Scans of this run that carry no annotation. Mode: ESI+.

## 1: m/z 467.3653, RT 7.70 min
467.367 999
451.382 73
465.353 65
123.090 65
242.195 54
165.953 40
464.344 37
95.053 35
225.044 29
207.077 27
147.088 27
294.306 27
393.335 27
454.265 26
223.134 26
138.942 25
147.055 25
133.073 24
300.052 24
465.423 24
135.096 24
89.001 23

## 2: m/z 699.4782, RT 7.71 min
699.478 999
697.554 33
697.509 30
697.465 26
696.515 24
696.452 13
447.284 12
696.583 11
186.103 9
157.081 9
175.109 9
184.051 9
679.467 9
681.472 9
331.200 8
697.336 8
117.060 7
651.427 7
632.531 7
680.518 7
368.290 6
111.089 6

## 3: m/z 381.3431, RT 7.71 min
145.076 999
159.092 800
381.343 749
147.091 478
133.074 474
95.053 316
131.058 299
105.039 278
173.111 278
109.070 270
199.128 264
117.041 238
213.145 206
161.108 200
107.054 187
123.088 178
157.076 177
81.035 170
121.073 160
185.113 158
119.057 152
111.086 139

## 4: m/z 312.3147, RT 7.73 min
312.312 999
310.300 119
116.078 65
121.072 43
102.060 33
284.282 31
112.090 26

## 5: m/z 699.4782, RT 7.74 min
699.477 999
697.549 98
697.474 34
175.108 21
696.535 18
681.565 18
679.453 15
696.416 15
696.478 13
399.247 11
697.375 11
282.264 10
400.242 9
682.560 9
680.475 8
682.518 8
215.126 7
186.104 7
355.180 7
367.313 7
681.520 7
184.051 7

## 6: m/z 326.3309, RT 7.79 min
326.331 999
256.248 416
257.251 78
102.061 49
116.077 27
172.144 17

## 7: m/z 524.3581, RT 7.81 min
524.358 999
208.189 6
173.131 5

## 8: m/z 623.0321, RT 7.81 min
623.032 999
540.003 826
477.986 299
558.015 234
475.990 172
393.962 159
455.983 126
415.965 104
541.008 92
413.970 91
331.944 79
620.412 68
620.913 59
457.980 53
351.950 51
289.931 49
478.982 46
353.946 40
621.413 38
373.955 37

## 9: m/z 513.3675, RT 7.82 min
173.130 999
510.452 926
513.375 875
115.083 655
511.397 354
429.278 321
511.457 311
117.063 297
369.250 207
511.354 202
371.235 181
231.178 179
485.348 154
494.454 143
311.212 138
487.320 137
427.291 131
264.254 114
445.309 111
208.185 107
430.272 102
80.995 101

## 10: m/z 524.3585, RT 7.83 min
524.358 999
522.382 5

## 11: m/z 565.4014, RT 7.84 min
157.077 999
565.404 840
209.114 794
171.095 792
119.056 671
195.098 666
169.078 646
173.108 643
563.436 633
143.061 597
183.096 534
199.127 519
221.114 508
145.075 506
223.130 477
147.090 475
197.112 463
277.182 444
261.149 435
131.058 429
105.039 412
249.146 395

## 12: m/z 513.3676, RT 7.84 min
173.131 999
511.393 777
250.237 650
115.082 519
511.357 392
510.451 372
117.062 339
231.179 252
311.203 228
487.320 218
369.256 198
222.205 178
503.356 170
497.417 164
429.273 158
445.305 156
427.297 145
268.248 123
370.254 121
101.065 120
95.053 119
149.108 118

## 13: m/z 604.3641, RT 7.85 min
604.364 999
601.465 228
602.474 166
576.370 112
517.257 38
475.243 35
462.235 34
577.377 28
461.235 27
476.253 23
95.053 22
121.073 20
447.208 20
562.347 17
254.233 17
310.226 16
518.264 14
147.091 14
159.091 14
274.202 13
109.070 13
318.239 12

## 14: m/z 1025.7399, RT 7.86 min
1025.740 999
1023.725 12

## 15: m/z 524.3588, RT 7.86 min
524.358 999
262.238 35
522.413 20
521.401 14
173.129 9
138.065 7
156.077 7
467.399 6
95.054 6
508.449 6
280.248 5

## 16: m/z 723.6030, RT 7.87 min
723.604 999
721.577 40
721.512 34
264.252 24
422.316 23
720.523 15
720.581 14
100.081 13
721.409 12
707.553 11
404.308 11
131.059 9
720.457 9
413.257 9
265.256 9
707.383 9
705.421 8
93.040 8
260.230 8
599.438 8
427.387 7
423.319 7

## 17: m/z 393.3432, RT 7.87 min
148.998 999
93.038 127
83.051 108
147.091 88
150.000 84
71.049 78
119.059 76
161.110 75
163.123 71
109.070 68
157.078 65
97.069 64
393.341 59
173.109 57
159.092 57
133.070 56
215.164 54
145.072 52
135.091 48
107.056 46
171.094 44
95.052 42

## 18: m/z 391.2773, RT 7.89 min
148.998 999
150.004 143
177.047 45
149.106 44

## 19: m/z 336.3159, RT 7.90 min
256.248 999
134.069 992
267.183 366
266.174 297
334.307 291
308.224 214
270.872 204
199.945 199
157.076 192
93.036 167

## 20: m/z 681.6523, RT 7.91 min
381.376 999
645.631 790
646.634 393
382.379 264
364.349 204
100.080 104
647.637 88
663.640 68
365.352 51

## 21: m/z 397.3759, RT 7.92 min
161.109 999
147.091 951
109.071 647
135.090 647
397.375 570
175.125 495
133.074 463
149.107 436
95.053 354
121.073 350
215.161 347
203.158 295
189.141 272
119.056 243
105.039 239
201.142 217
107.055 210
163.122 191
287.262 169
159.091 168
148.095 166
81.034 165

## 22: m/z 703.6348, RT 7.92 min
703.634 999
701.529 7
384.318 7
701.580 7
264.252 6
701.366 6

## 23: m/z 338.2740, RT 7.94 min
338.274 999
134.069 241
267.182 54
266.176 38
135.073 22
268.183 11

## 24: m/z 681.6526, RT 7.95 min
381.376 999
645.630 765
646.629 346
382.380 268
364.349 218
365.354 86
663.643 79
679.512 77
100.081 73
647.638 67
401.293 56
386.295 55
678.489 55
117.110 49

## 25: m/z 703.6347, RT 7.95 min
703.633 999
701.505 92
264.253 85
700.511 47
701.377 44
700.549 42
423.192 31
175.109 30
184.056 30
684.564 30
384.322 29
535.281 25
282.234 22
424.192 22
687.512 22
117.064 22
207.081 22
643.480 21
125.032 18
309.213 17
409.345 17
497.157 17

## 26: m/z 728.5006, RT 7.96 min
728.500 999
725.579 47
413.259 30
726.573 27
459.296 22
725.490 17
338.272 16
144.057 14
599.425 12
447.290 11
117.063 10
215.126 10
621.417 10
186.102 9
233.160 9
505.334 9
414.260 9
339.279 8
725.419 7
709.556 7
645.621 7
273.169 7

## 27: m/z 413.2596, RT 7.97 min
413.259 999
301.128 508
188.994 199
302.131 85
411.337 66
170.984 65

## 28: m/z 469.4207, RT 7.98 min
469.422 999
149.107 253
83.051 227
135.091 221
467.369 191
163.123 190
81.036 182
109.069 162
97.070 151
467.431 140
121.073 138
377.370 132
111.086 113
413.261 112
97.032 103
191.158 102
125.071 99
467.334 98
123.088 92
233.210 92
139.086 87
167.120 85

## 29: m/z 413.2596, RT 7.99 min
413.260 999
301.129 626
188.995 271
170.983 93
302.132 92

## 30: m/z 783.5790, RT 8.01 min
393.290 999
413.260 548
394.294 254
414.263 154
301.129 42

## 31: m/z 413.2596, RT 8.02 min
413.260 999
301.129 581
188.995 230
170.982 89
411.356 87
302.132 80

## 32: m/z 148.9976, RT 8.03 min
148.998 999
121.002 778
65.002 531
93.000 205
111.014 163
122.004 85
79.990 31

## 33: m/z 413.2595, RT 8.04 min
413.260 999
301.129 589
188.995 247
302.133 95
170.982 79

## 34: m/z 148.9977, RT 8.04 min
148.998 999
65.001 806
121.002 717
93.000 213
111.014 135
122.006 77

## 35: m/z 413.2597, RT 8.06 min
413.259 999
301.128 543
188.995 215
170.982 88
302.133 74
189.998 24

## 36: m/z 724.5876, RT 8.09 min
413.260 999
414.263 272
301.129 107

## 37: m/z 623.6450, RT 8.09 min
312.314 999
622.029 396
313.318 218
540.004 51

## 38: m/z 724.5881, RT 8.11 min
413.260 999
414.263 280
301.129 113
415.266 40

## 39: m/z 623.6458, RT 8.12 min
622.029 999
540.004 112
477.984 41
312.315 40

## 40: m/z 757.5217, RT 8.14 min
757.521 999
755.577 33
754.565 19
755.524 16
739.385 13
264.257 12
389.242 11
505.330 11
447.285 10
754.515 9
740.386 9
563.374 8
621.414 7
175.111 7
737.499 7
755.462 7
535.270 7
233.155 7
736.602 6
117.062 6
615.432 6
261.207 5

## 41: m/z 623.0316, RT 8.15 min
623.033 999
540.004 825
477.986 290
558.014 252
475.990 184
393.963 183
455.984 166
415.966 125
413.971 109
331.943 91
541.006 89
351.951 66
289.931 56
457.978 52
478.986 42
269.921 41

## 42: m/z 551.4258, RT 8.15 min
551.426 999
260.221 56
549.409 31
549.285 26
135.091 23
549.376 21
549.454 21
147.092 15
278.232 13
258.209 13
264.257 13
107.053 12
261.221 12
121.073 11
282.265 10
280.251 10
133.070 10
256.248 10
548.392 9
413.260 9
93.036 9
145.073 9

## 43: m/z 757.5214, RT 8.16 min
757.521 999
755.577 25
755.511 22
754.561 18
264.255 13
117.061 11
447.288 9
445.268 8
505.332 7
157.080 7
115.045 7
233.159 6
448.291 6
738.496 5
755.402 5
621.418 5
243.194 5

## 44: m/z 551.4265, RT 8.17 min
551.427 999
260.224 135
549.426 105
161.111 82
549.276 81
549.388 76
276.221 73
549.477 69
254.234 62
280.249 60
121.071 57
264.253 57
413.258 55
97.070 55
548.470 52
532.476 48
262.238 47
261.227 46
143.057 46
282.275 45
278.238 42
133.062 41

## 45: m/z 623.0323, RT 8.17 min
623.031 999
540.004 807
477.985 329
558.015 264
475.988 199
393.963 177
455.982 156
413.969 122
415.967 108
541.002 82
331.943 67
351.952 62
457.978 54
269.923 48
289.930 45
353.946 42
373.957 41
478.980 41

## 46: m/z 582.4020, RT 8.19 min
582.402 999
580.452 60
282.230 24
579.442 11
580.507 9
115.082 8
254.232 7
256.248 6
173.130 6
109.071 6

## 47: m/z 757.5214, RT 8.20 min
757.520 999
755.582 32
755.523 31
754.545 26
754.585 26
475.346 23
438.292 21
737.592 17
439.298 16
756.002 16
621.422 14
505.331 13
117.062 13
148.052 11
741.514 10
738.585 9
175.112 9
447.293 9
389.242 8
264.257 8
99.046 8
563.366 8

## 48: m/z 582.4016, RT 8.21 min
582.402 999
580.456 21
173.132 7
115.082 6
282.229 5

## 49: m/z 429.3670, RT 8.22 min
429.366 999
411.355 265
175.089 179
393.344 113
95.053 97
159.092 96
157.077 89
81.035 85
426.359 76
412.357 73
163.088 65
147.092 62
145.075 60
135.090 52
253.178 52
123.089 48
107.055 47
121.072 46
163.124 46
109.071 45
149.108 44
161.072 43

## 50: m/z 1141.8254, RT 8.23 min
1141.825 999
173.131 6

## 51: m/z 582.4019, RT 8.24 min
582.402 999
580.458 12
173.130 7
579.452 5
115.082 5

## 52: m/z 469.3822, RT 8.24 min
469.382 999
222.204 10
236.221 10
133.075 6
208.187 5
467.332 5

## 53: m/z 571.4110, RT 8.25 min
173.131 999
115.082 544
274.238 252
231.179 251
476.360 232
145.075 216
117.062 214
371.233 207
80.996 190
257.210 187
569.436 186
159.092 159
311.209 155
369.252 155
429.276 153
175.124 150
185.112 144
119.056 132
487.319 132
292.250 130
477.366 123
427.301 115

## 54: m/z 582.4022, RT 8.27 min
582.402 999
580.454 10
173.130 7

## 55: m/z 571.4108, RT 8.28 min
173.131 999
274.239 917
115.082 497
257.212 451
275.241 288
292.249 281
569.441 239
231.178 228
159.093 216
145.076 183
109.071 182
179.158 182
117.062 181
429.277 173
476.362 171
258.213 170
550.459 169
175.124 167
81.035 164
311.205 159
369.251 158
161.108 156

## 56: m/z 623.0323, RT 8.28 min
623.032 999
540.004 806
558.013 275
477.985 275
393.963 180
475.989 152
455.984 140
415.966 107
541.008 95
413.970 94
331.945 71
351.951 60
457.978 51
353.945 45
291.927 40

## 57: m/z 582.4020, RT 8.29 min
582.402 999
260.222 38
579.461 18
580.461 15
562.464 10
278.235 9
173.131 8
561.462 8
261.226 7
115.083 6
310.264 6

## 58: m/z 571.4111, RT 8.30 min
569.442 999
173.131 959
476.360 878
115.082 774
568.432 573
175.125 516
119.057 477
173.111 467
477.366 404
274.237 363
135.089 340
209.113 336
133.075 304
185.112 274
147.090 272
171.094 269
197.110 268
117.062 251
217.141 242
199.129 237
183.096 235
231.178 235

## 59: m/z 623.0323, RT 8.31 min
623.032 999
540.005 864
477.985 318
558.016 259
393.964 176
475.989 161
455.983 141
413.968 128
541.005 101
415.967 89
351.952 85
331.944 73
457.980 45
289.932 41
269.922 40
559.019 38
478.981 36

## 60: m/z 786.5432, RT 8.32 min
786.543 999
783.614 33
784.614 21
588.535 17
260.224 16
461.370 15
783.512 14
783.560 13
175.110 13
243.196 11
389.242 11
570.523 9
621.419 9
233.157 9
589.543 8
563.374 8
328.312 7
648.560 7
117.062 7
462.375 7
447.292 7
186.103 7

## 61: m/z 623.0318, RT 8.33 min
623.032 999
540.004 814
477.984 268
558.014 242
393.965 154
455.982 142
475.989 140
413.971 104
415.965 104
331.943 92
541.008 85
351.950 63
457.979 40
621.439 38
290.913 37

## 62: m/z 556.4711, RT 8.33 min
262.238 999
236.220 765
263.242 204
280.252 185
254.231 175
237.223 128
260.222 111
556.468 85
250.238 56
121.071 54
224.218 51
554.456 50
538.460 45
163.049 42

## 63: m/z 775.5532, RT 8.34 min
447.290 999
389.245 982
175.111 915
505.332 823
773.582 789
117.061 767
186.102 754
233.156 610
679.460 584
563.375 515
621.420 508
737.509 460
99.048 440
157.078 418
313.186 404
215.126 367
772.550 365
506.334 356
331.200 328
371.231 316
157.095 311
115.045 302

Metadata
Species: Rivulariaceae (cyanobacteria)
Instrument: maXis
Preparation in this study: Cyanobacteria extracts and SPE fractions; UltiMate 3000 UPLC, Kinetex 1.7 um C18 column (50x2.1 mm), maXis Impact HD Q-TOF, ESI.
Method: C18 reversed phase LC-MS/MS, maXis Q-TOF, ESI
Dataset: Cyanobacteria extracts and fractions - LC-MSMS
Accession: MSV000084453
